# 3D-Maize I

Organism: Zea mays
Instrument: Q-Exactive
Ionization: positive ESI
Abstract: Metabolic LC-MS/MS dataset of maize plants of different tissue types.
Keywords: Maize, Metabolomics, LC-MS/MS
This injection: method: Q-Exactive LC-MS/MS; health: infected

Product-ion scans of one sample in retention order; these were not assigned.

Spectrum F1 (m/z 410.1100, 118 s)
410.1053 Th, 100
391.1968 Th, 1
368.2342 Th, 1
321.7334 Th, 1
272.0489 Th, 1
249.0600 Th, 5
248.0527 Th, 32
248.0295 Th, 2
230.0444 Th, 1
203.0556 Th, 9
185.0419 Th, 16
176.0341 Th, 1
85.0296 Th, 1

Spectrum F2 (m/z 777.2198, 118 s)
242.0658 Th, 23
225.0628 Th, 13
224.0552 Th, 100
212.0551 Th, 37
208.0638 Th, 9
197.0636 Th, 7
196.0605 Th, 65
195.0483 Th, 11
194.0448 Th, 97
181.0368 Th, 14
178.0524 Th, 10
167.0532 Th, 8
166.0499 Th, 95
137.0490 Th, 6

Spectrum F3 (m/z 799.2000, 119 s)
427.1028 Th, 23
426.1007 Th, 100
410.1111 Th, 7
396.0926 Th, 14
266.9869 Th, 6
239.9983 Th, 3
231.0475 Th, 44
231.0270 Th, 3
209.9876 Th, 7
203.0525 Th, 18
191.0581 Th, 13
186.0494 Th, 7
185.0421 Th, 78
166.0510 Th, 3

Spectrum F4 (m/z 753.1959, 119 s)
396.0907 Th, 6
381.0988 Th, 20
380.0948 Th, 100
231.0507 Th, 3
218.0459 Th, 9
185.0420 Th, 10

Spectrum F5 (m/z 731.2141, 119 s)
231.0117 Th, 4
212.0555 Th, 6
196.0604 Th, 29
194.0447 Th, 18
179.0533 Th, 11
178.0499 Th, 100
166.0499 Th, 16
150.0549 Th, 10

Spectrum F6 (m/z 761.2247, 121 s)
242.0692 Th, 3
226.0711 Th, 17
224.0551 Th, 16
212.0557 Th, 12
209.0642 Th, 12
208.0604 Th, 96
197.0668 Th, 3
196.0604 Th, 34
194.0448 Th, 29
180.0663 Th, 8
179.0533 Th, 11
178.0499 Th, 100
166.0500 Th, 25
150.0549 Th, 10

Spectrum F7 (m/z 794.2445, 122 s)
243.0696 Th, 7
242.0658 Th, 54
225.0628 Th, 14
224.0553 Th, 100
224.0348 Th, 5
224.0251 Th, 4
212.0553 Th, 13
197.0638 Th, 7
196.0605 Th, 61
194.0450 Th, 20
181.0369 Th, 12
166.0499 Th, 19
153.0567 Th, 4
137.0472 Th, 4

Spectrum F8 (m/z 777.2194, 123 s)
242.0657 Th, 21
225.0591 Th, 13
224.0553 Th, 95
212.0553 Th, 37
197.0638 Th, 7
196.0605 Th, 63
195.0483 Th, 11
194.0448 Th, 100
181.0369 Th, 12
167.0533 Th, 8
166.0499 Th, 93
153.0544 Th, 6
137.0472 Th, 5
123.0442 Th, 5

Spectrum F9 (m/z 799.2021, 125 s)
428.1061 Th, 3
427.1037 Th, 20
426.1007 Th, 100
409.0979 Th, 3
397.0929 Th, 3
396.0900 Th, 15
246.0364 Th, 3
232.0509 Th, 4
231.0476 Th, 46
218.0421 Th, 3
203.0528 Th, 16
191.0554 Th, 14
186.0458 Th, 7
185.0421 Th, 78

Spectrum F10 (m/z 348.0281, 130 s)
325.0117 Th, 16
307.0008 Th, 16
283.9849 Th, 10
265.9745 Th, 36
255.9900 Th, 60
239.9958 Th, 53
237.9792 Th, 23
221.9884 Th, 18
212.9864 Th, 10
212.0008 Th, 16
210.9877 Th, 10
209.9848 Th, 100
181.9899 Th, 49
151.9814 Th, 18

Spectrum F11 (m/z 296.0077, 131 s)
296.0072 Th, 27
278.0020 Th, 11
274.0354 Th, 8
258.0307 Th, 5
256.0240 Th, 20
254.0290 Th, 8
240.0214 Th, 7
217.0341 Th, 7
200.0327 Th, 12
120.9826 Th, 9
102.9707 Th, 26
84.9603 Th, 100

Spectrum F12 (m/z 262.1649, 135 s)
258.0324 Th, 16
242.0541 Th, 13
241.0038 Th, 5
240.0212 Th, 15
202.1092 Th, 6
173.0823 Th, 6
172.0994 Th, 18
158.0812 Th, 100
155.0717 Th, 7
143.0961 Th, 7
123.1184 Th, 16
102.0929 Th, 13
87.0455 Th, 20
85.0661 Th, 5

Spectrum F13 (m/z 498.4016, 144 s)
455.3584 Th, 4
454.3466 Th, 39
453.3437 Th, 100
453.2858 Th, 4
436.3365 Th, 17
435.3328 Th, 48
340.2665 Th, 4
323.2517 Th, 6
322.2484 Th, 26
228.1631 Th, 7
226.1953 Th, 6
209.1650 Th, 19
114.0930 Th, 15
96.0813 Th, 5

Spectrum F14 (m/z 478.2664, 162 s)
433.2191 Th, 9
383.1505 Th, 11
318.0726 Th, 12
317.0655 Th, 100
300.0900 Th, 10
283.1570 Th, 7
272.0953 Th, 25
237.0792 Th, 6
232.7321 Th, 6
227.1298 Th, 6
209.0838 Th, 32
177.0569 Th, 10
114.0931 Th, 6
85.0298 Th, 12

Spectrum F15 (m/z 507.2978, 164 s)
507.2964 Th, 100
450.2458 Th, 5
419.1956 Th, 7
266.0938 Th, 7
265.0860 Th, 28
251.0697 Th, 7
243.2219 Th, 5
237.0797 Th, 17
209.0809 Th, 11
191.0733 Th, 5
177.0573 Th, 6
155.1200 Th, 15
149.0598 Th, 6
119.0508 Th, 8

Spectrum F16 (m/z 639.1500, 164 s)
332.0844 Th, 24
331.0810 Th, 100
315.0558 Th, 4
304.0586 Th, 5
303.0496 Th, 28
287.0552 Th, 7
85.0298 Th, 3

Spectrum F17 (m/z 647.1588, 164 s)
647.1678 Th, 100
629.2477 Th, 5
585.2512 Th, 4
570.9103 Th, 4
535.7557 Th, 5
451.4492 Th, 4
339.0523 Th, 6
331.1063 Th, 38
232.0742 Th, 20
118.0696 Th, 4

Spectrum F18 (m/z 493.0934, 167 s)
332.0838 Th, 8
331.0810 Th, 37
304.0530 Th, 20
303.0497 Th, 100
287.0545 Th, 5
209.0808 Th, 23
181.0884 Th, 6
177.0548 Th, 7
149.0597 Th, 7
127.0392 Th, 7
109.0300 Th, 4
85.0290 Th, 4

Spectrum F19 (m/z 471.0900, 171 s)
471.0898 Th, 100
462.8841 Th, 8
397.1480 Th, 8
373.2002 Th, 17
309.0421 Th, 29
308.0355 Th, 10
202.1096 Th, 9
185.0443 Th, 8
172.0990 Th, 10
133.0872 Th, 8
125.0974 Th, 10
89.0611 Th, 24
87.0454 Th, 9
84.0820 Th, 8

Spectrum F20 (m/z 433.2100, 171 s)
433.2076 Th, 37
389.1875 Th, 10
272.0675 Th, 8
271.0599 Th, 46
217.1072 Th, 17
173.0810 Th, 22
166.0520 Th, 7
156.0758 Th, 10
155.0702 Th, 100
111.0456 Th, 12

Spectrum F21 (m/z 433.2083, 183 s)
433.2067 Th, 32
389.1874 Th, 9
217.1070 Th, 16
202.1100 Th, 6
173.0834 Th, 16
156.0761 Th, 11
155.0703 Th, 100
129.0560 Th, 5
127.0767 Th, 3
111.0445 Th, 13
89.0608 Th, 3
83.0505 Th, 8
81.0710 Th, 3

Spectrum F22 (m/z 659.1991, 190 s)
498.1507 Th, 8
497.1511 Th, 24
332.0836 Th, 22
331.0809 Th, 100
331.0454 Th, 5
329.0660 Th, 9
315.0532 Th, 6

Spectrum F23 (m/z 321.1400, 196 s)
321.1432 Th, 100
299.0607 Th, 6
255.0334 Th, 5
221.0549 Th, 25
217.1096 Th, 5
203.0443 Th, 19
202.1108 Th, 17
198.9712 Th, 15
146.9837 Th, 90
145.0510 Th, 5
143.0960 Th, 11
141.0905 Th, 5
123.1186 Th, 15
81.0712 Th, 6

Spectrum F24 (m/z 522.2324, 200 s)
238.0827 Th, 10
237.0755 Th, 100
209.0836 Th, 14
192.0779 Th, 5
191.0731 Th, 30
181.0875 Th, 5
177.0573 Th, 17
163.0774 Th, 6
162.0334 Th, 4
149.0612 Th, 4
148.0533 Th, 11
133.0874 Th, 4
121.0658 Th, 5
89.0613 Th, 15

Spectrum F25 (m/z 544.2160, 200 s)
544.2236 Th, 13
498.2169 Th, 11
485.4468 Th, 7
398.1987 Th, 7
285.1551 Th, 9
284.1496 Th, 100
254.1425 Th, 37
131.0022 Th, 5
114.0926 Th, 6
89.0608 Th, 11

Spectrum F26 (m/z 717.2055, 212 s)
576.5099 Th, 4
575.5007 Th, 18
556.1646 Th, 5
555.1497 Th, 23
439.9112 Th, 3
332.0841 Th, 22
331.0807 Th, 100
330.0772 Th, 3
329.0717 Th, 11
324.1277 Th, 3
316.0582 Th, 4
315.0532 Th, 5
95.0865 Th, 3
81.0709 Th, 5

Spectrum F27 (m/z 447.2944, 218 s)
447.2928 Th, 100
444.2772 Th, 2
403.1749 Th, 3
361.1638 Th, 3
321.1724 Th, 7
287.0576 Th, 3
257.1004 Th, 2
202.1103 Th, 3
150.0644 Th, 3
149.0599 Th, 34
145.0515 Th, 2
123.1178 Th, 3
104.9938 Th, 7
81.0712 Th, 2

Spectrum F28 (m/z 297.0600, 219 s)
291.1165 Th, 15
257.0109 Th, 29
255.0081 Th, 63
250.9416 Th, 15
202.9845 Th, 19
200.9898 Th, 45
176.0410 Th, 39
172.9936 Th, 16
160.9735 Th, 50
158.9764 Th, 100
133.0649 Th, 57
123.1181 Th, 14
109.0776 Th, 42
81.0708 Th, 23

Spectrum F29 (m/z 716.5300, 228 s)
622.4522 Th, 6
576.5066 Th, 52
575.5021 Th, 100
453.2848 Th, 6
439.3400 Th, 5
172.9495 Th, 5
123.1185 Th, 8
115.9689 Th, 5
109.1025 Th, 10
95.0871 Th, 31
83.0867 Th, 6
81.0713 Th, 27

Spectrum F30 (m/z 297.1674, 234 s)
279.2108 Th, 18
263.1671 Th, 24
250.9408 Th, 63
232.9316 Th, 100
217.1609 Th, 30
204.9331 Th, 18
195.1517 Th, 68
133.1030 Th, 23
133.0665 Th, 74
123.1183 Th, 26
121.1029 Th, 18
109.0746 Th, 18
95.0869 Th, 20
81.0711 Th, 20

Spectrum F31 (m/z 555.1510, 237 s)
555.1501 Th, 64
332.0904 Th, 26
331.0808 Th, 100
330.0781 Th, 33
329.0652 Th, 55
315.0562 Th, 21
312.0675 Th, 23
299.0551 Th, 59
285.0743 Th, 9
284.0681 Th, 64
256.0763 Th, 12
208.0753 Th, 9
181.0522 Th, 22
177.0548 Th, 92

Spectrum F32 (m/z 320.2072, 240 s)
228.2369 Th, 59
202.1099 Th, 65
160.1143 Th, 91
160.1022 Th, 25
147.0673 Th, 20
143.0958 Th, 22
136.0769 Th, 31
129.0560 Th, 48
123.1179 Th, 17
113.0609 Th, 18
111.0454 Th, 27
91.0556 Th, 100
84.0820 Th, 25
81.0711 Th, 59

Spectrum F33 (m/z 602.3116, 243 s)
527.2836 Th, 6
457.2632 Th, 6
456.2599 Th, 35
455.2573 Th, 100
370.2470 Th, 4
352.2307 Th, 19
277.2208 Th, 10
273.1292 Th, 10
272.1187 Th, 37
231.0458 Th, 4
170.0998 Th, 40
165.1290 Th, 3
95.0870 Th, 7
81.0711 Th, 7

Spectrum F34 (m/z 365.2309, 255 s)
365.2363 Th, 100
308.2745 Th, 7
307.2717 Th, 30
299.1277 Th, 5
263.2210 Th, 3
262.2139 Th, 24
241.2370 Th, 2
240.2320 Th, 15
212.1202 Th, 1
126.0527 Th, 27
123.1184 Th, 3
119.0864 Th, 1
90.9779 Th, 3
81.0710 Th, 2

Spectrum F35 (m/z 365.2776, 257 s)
308.2749 Th, 24
307.2717 Th, 100
307.2237 Th, 3
263.2173 Th, 16
262.2140 Th, 72
262.1883 Th, 4
241.2353 Th, 11
240.2321 Th, 49
127.0563 Th, 4
126.0527 Th, 87

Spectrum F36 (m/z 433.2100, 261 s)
433.2068 Th, 35
389.1884 Th, 7
227.1315 Th, 7
217.1105 Th, 16
173.0809 Th, 21
156.0758 Th, 8
155.0703 Th, 100
129.0559 Th, 4
127.0766 Th, 4
111.0444 Th, 19
83.0505 Th, 8
81.0710 Th, 3

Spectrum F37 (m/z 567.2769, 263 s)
567.2767 Th, 46
550.2768 Th, 5
549.2775 Th, 19
510.7730 Th, 5
498.6888 Th, 4
331.0871 Th, 100
184.0761 Th, 40
147.0456 Th, 5

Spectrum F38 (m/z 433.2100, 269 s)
433.2075 Th, 36
389.1892 Th, 7
217.1107 Th, 16
173.0834 Th, 25
156.0760 Th, 11
155.0703 Th, 100
129.0563 Th, 6
111.0446 Th, 12
105.0711 Th, 5
83.0508 Th, 6

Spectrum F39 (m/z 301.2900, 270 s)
284.2981 Th, 4
241.2396 Th, 18
240.2320 Th, 100
240.2099 Th, 7
155.1443 Th, 5
95.0870 Th, 8
81.0713 Th, 6

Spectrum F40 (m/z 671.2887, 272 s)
671.2879 Th, 100
446.2997 Th, 2
331.0860 Th, 10
309.6776 Th, 2
305.3149 Th, 2
261.2236 Th, 3
191.0798 Th, 2
147.0460 Th, 10
105.0005 Th, 2
98.0939 Th, 2

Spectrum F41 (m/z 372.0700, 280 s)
358.1049 Th, 19
344.0909 Th, 8
343.0813 Th, 56
327.0117 Th, 4
253.0003 Th, 7
251.0000 Th, 16
174.9921 Th, 38
147.0456 Th, 7
123.1178 Th, 4
98.9846 Th, 100

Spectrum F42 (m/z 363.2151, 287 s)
363.2142 Th, 100
301.1768 Th, 3
236.9069 Th, 2
224.0880 Th, 2
202.1099 Th, 4
184.1349 Th, 2
123.1182 Th, 3
121.0658 Th, 2
119.0874 Th, 2
95.0866 Th, 2
90.9779 Th, 5
87.0453 Th, 4
82.8825 Th, 2
81.0710 Th, 4

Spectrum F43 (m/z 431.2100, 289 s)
297.1337 Th, 3
217.1072 Th, 5
173.0809 Th, 7
155.0703 Th, 33
151.0755 Th, 4
134.0683 Th, 11
133.0649 Th, 100
129.0549 Th, 5
119.0873 Th, 4
111.0456 Th, 5
107.0859 Th, 3
83.0498 Th, 4

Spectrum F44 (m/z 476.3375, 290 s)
476.3371 Th, 100
401.2937 Th, 1
400.2908 Th, 2
304.2661 Th, 1
297.1357 Th, 1
279.1255 Th, 1
190.1250 Th, 1
162.0931 Th, 1
134.0697 Th, 2
133.0650 Th, 13

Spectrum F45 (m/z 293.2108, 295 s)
293.2151 Th, 64
275.2004 Th, 95
147.1188 Th, 40
133.1011 Th, 35
133.0650 Th, 39
125.0964 Th, 41
119.0858 Th, 36
109.0651 Th, 68
107.0859 Th, 38
105.0703 Th, 37
97.1016 Th, 31
95.0870 Th, 34
93.0704 Th, 42
81.0705 Th, 100

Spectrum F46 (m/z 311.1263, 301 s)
311.1259 Th, 64
293.2091 Th, 23
292.1989 Th, 23
275.2007 Th, 20
268.2635 Th, 39
227.0704 Th, 24
186.2217 Th, 16
155.1430 Th, 47
142.9386 Th, 69
127.1119 Th, 100
112.0759 Th, 11
95.0860 Th, 16
85.0662 Th, 11
81.0713 Th, 14

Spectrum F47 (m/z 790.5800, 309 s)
534.8055 Th, 5
534.2958 Th, 20
447.3529 Th, 9
277.1412 Th, 5
233.1782 Th, 12
184.0761 Th, 33
175.1330 Th, 40
133.0872 Th, 4
118.0954 Th, 5
117.0912 Th, 100
115.0771 Th, 17
89.0611 Th, 12
87.0453 Th, 9
81.0712 Th, 5

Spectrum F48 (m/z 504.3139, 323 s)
408.3395 Th, 27
407.3367 Th, 95
407.2871 Th, 5
257.2516 Th, 6
240.1556 Th, 5
239.1489 Th, 29
177.1121 Th, 11
151.0985 Th, 5
134.0896 Th, 6
133.0861 Th, 67
90.0645 Th, 6
89.0603 Th, 100
85.1027 Th, 17
83.0868 Th, 5

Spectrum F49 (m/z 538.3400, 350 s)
458.3531 Th, 13
457.3496 Th, 14
415.3298 Th, 3
414.3268 Th, 30
413.3236 Th, 100
284.2661 Th, 4
283.2628 Th, 19
133.0860 Th, 5
89.0602 Th, 8

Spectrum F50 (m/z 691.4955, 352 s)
691.4937 Th, 100
612.5034 Th, 2
576.5095 Th, 1
572.4203 Th, 1
571.4182 Th, 2
568.4781 Th, 7
567.4550 Th, 1
523.4207 Th, 1
501.3773 Th, 1
181.1229 Th, 1
177.1119 Th, 1
133.0862 Th, 2
89.0602 Th, 4
85.1027 Th, 1

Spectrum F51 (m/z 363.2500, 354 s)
151.0966 Th, 15
150.0269 Th, 11
149.0233 Th, 100
133.0861 Th, 5
95.0861 Th, 5
89.0602 Th, 27
87.0446 Th, 5
85.1017 Th, 5

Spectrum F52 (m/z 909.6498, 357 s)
909.6472 Th, 100
377.3070 Th, 1
370.2058 Th, 1
311.2986 Th, 2
283.2626 Th, 13
269.2494 Th, 1
184.0750 Th, 3
133.0876 Th, 1
124.0880 Th, 1
122.9808 Th, 1
89.0606 Th, 1
88.9389 Th, 1
87.9202 Th, 1

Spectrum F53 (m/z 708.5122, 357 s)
664.4566 Th, 21
663.4529 Th, 34
608.3941 Th, 25
607.3909 Th, 45
552.3316 Th, 23
551.3283 Th, 49
497.2719 Th, 5
496.2690 Th, 41
495.2657 Th, 100
440.2063 Th, 18
439.2030 Th, 52
384.1439 Th, 7
383.1404 Th, 27
327.0776 Th, 9

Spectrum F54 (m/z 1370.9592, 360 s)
665.4602 Th, 10
664.4567 Th, 47
663.4534 Th, 62
609.3976 Th, 6
608.3944 Th, 28
607.3909 Th, 43
552.3316 Th, 25
551.3284 Th, 49
497.2720 Th, 8
496.2692 Th, 46
495.2657 Th, 100
440.2063 Th, 21
439.2030 Th, 49
383.1401 Th, 19

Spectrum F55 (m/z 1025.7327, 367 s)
1025.7321 Th, 100
959.5914 Th, 3
808.1933 Th, 1
631.5839 Th, 1
611.3556 Th, 1
522.4857 Th, 1
321.7376 Th, 1
314.7872 Th, 1
311.2995 Th, 1
283.2655 Th, 1
120.9356 Th, 1
104.1436 Th, 1
81.0709 Th, 1

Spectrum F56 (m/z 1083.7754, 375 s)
1083.7731 Th, 100
865.2711 Th, 1
601.4254 Th, 1
540.3104 Th, 1
381.9321 Th, 1
275.2136 Th, 1
125.9001 Th, 1

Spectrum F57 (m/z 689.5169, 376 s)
689.5170 Th, 100
653.5070 Th, 1
575.5126 Th, 1
227.1307 Th, 1
184.0756 Th, 1
125.0972 Th, 1
97.1028 Th, 1
95.0869 Th, 1
83.0868 Th, 1
81.0708 Th, 1

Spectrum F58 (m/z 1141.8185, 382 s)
1141.8149 Th, 100
765.3015 Th, 1
367.8893 Th, 1
311.8029 Th, 1
219.1768 Th, 2
163.1123 Th, 1

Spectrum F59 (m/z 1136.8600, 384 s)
447.3554 Th, 8
231.1951 Th, 13
175.1351 Th, 8
174.1570 Th, 12
173.1536 Th, 100
117.0912 Th, 45
116.1163 Th, 4
115.1120 Th, 63
115.0764 Th, 4
101.0976 Th, 12
99.0819 Th, 7

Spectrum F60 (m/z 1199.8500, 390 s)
1199.8573 Th, 100
789.9333 Th, 3
722.2962 Th, 3
646.8286 Th, 3
613.8870 Th, 3
606.5626 Th, 3
294.7723 Th, 3
283.7396 Th, 3
125.8810 Th, 2
100.0512 Th, 3

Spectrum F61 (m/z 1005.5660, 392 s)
939.6149 Th, 14
938.5853 Th, 58
937.5873 Th, 100
682.3529 Th, 5
681.3433 Th, 20
659.3738 Th, 10
519.2988 Th, 6
405.1422 Th, 5
347.0988 Th, 4
313.2794 Th, 3

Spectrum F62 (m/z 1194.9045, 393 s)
447.3554 Th, 9
231.1976 Th, 7
175.1357 Th, 8
174.1597 Th, 10
173.1537 Th, 100
117.0927 Th, 48
115.1121 Th, 68
115.0767 Th, 4
101.0976 Th, 16
97.1023 Th, 4

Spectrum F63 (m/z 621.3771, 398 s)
555.3922 Th, 9
554.3925 Th, 38
553.3900 Th, 97
315.1858 Th, 4
314.1840 Th, 22
313.1805 Th, 100
263.2029 Th, 5

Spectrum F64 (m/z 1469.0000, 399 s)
939.5980 Th, 26
938.5834 Th, 78
937.5830 Th, 84
714.5515 Th, 5
682.3593 Th, 6
681.3518 Th, 13
659.3701 Th, 8
636.0106 Th, 4
624.3813 Th, 5
573.4996 Th, 6
184.0734 Th, 100
125.0009 Th, 5
105.0020 Th, 5
86.0978 Th, 5

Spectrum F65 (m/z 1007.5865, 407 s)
941.6230 Th, 12
940.6024 Th, 63
939.6011 Th, 100
691.5141 Th, 3
684.3818 Th, 12
683.3736 Th, 15
659.3735 Th, 6
521.3146 Th, 4
405.1431 Th, 5
347.1018 Th, 3
309.8428 Th, 3
150.1755 Th, 3
81.0707 Th, 3

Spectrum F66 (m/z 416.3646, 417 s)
416.3647 Th, 83
192.1102 Th, 4
191.1066 Th, 28
177.0907 Th, 4
164.0831 Th, 4
152.0802 Th, 13
151.0754 Th, 100
150.0676 Th, 22

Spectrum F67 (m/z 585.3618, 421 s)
347.1566 Th, 6
346.1556 Th, 20
345.1527 Th, 89
345.1133 Th, 4
315.1852 Th, 3
314.1841 Th, 19
313.1805 Th, 100
312.1727 Th, 8
295.1752 Th, 4
281.2513 Th, 3
263.2030 Th, 3

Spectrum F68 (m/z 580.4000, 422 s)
120.9956 Th, 100
111.1185 Th, 7
102.9852 Th, 36
97.1028 Th, 9
85.1018 Th, 11
83.0869 Th, 6

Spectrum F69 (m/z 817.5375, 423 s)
817.5404 Th, 100
771.4190 Th, 2
642.5255 Th, 2
641.5188 Th, 3
592.5074 Th, 4
591.4946 Th, 16
538.3177 Th, 3
537.3039 Th, 15
535.2853 Th, 15
151.0759 Th, 2
127.9646 Th, 2
95.0867 Th, 3
83.0867 Th, 2
81.0186 Th, 2

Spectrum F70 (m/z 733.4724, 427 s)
623.5096 Th, 11
622.4898 Th, 34
621.4849 Th, 62
599.5168 Th, 9
309.2841 Th, 8
281.2531 Th, 10
184.0764 Th, 10
134.9836 Th, 100
121.1028 Th, 8
109.1026 Th, 9
107.0868 Th, 4
95.0871 Th, 19
93.0711 Th, 4
81.0712 Th, 19

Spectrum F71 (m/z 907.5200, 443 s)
630.2207 Th, 52
629.2209 Th, 100
628.2163 Th, 71
598.1938 Th, 13
597.1978 Th, 22
571.2053 Th, 19
570.2061 Th, 51
569.2035 Th, 87
554.2267 Th, 13
553.2230 Th, 20
541.2076 Th, 18
497.1701 Th, 19
496.1690 Th, 35
495.1660 Th, 36

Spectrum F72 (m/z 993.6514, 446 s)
993.6487 Th, 100
713.4182 Th, 7
684.3776 Th, 12
683.3635 Th, 26
521.3126 Th, 5
405.1431 Th, 5
393.4149 Th, 4
271.0053 Th, 3
269.9591 Th, 4
184.1579 Th, 3
117.0924 Th, 4
109.1029 Th, 3
97.0296 Th, 7
85.0293 Th, 6

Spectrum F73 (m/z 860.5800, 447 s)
794.6002 Th, 12
793.5991 Th, 65
792.5959 Th, 100
635.4640 Th, 4

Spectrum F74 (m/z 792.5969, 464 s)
792.5964 Th, 100
621.4938 Th, 1
597.5004 Th, 2
482.3096 Th, 3
216.9879 Th, 2
199.9808 Th, 2
198.9742 Th, 19
195.0058 Th, 2
184.0735 Th, 10
164.0101 Th, 1
146.9818 Th, 16
95.0870 Th, 2
86.0969 Th, 8
81.0713 Th, 2

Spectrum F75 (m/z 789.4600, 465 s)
789.4637 Th, 30
216.9850 Th, 5
199.9776 Th, 4
198.9743 Th, 100
184.0734 Th, 6
176.9923 Th, 5
146.9817 Th, 5

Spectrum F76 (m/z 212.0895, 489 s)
212.0927 Th, 52
193.9326 Th, 6
155.9760 Th, 6
152.0701 Th, 4
149.9418 Th, 9
144.0667 Th, 4
131.9754 Th, 4
131.0915 Th, 6
130.0864 Th, 100
125.0049 Th, 4
113.9651 Th, 6
103.1008 Th, 3
88.0772 Th, 24
83.0231 Th, 4

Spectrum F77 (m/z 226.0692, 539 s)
208.9456 Th, 4
203.9411 Th, 10
185.9302 Th, 4
184.9709 Th, 3
181.9520 Th, 5
165.0431 Th, 4
163.9421 Th, 6
159.0861 Th, 4
158.0812 Th, 100
155.0599 Th, 3
131.9760 Th, 3
128.9523 Th, 3
90.9772 Th, 46
86.0614 Th, 11
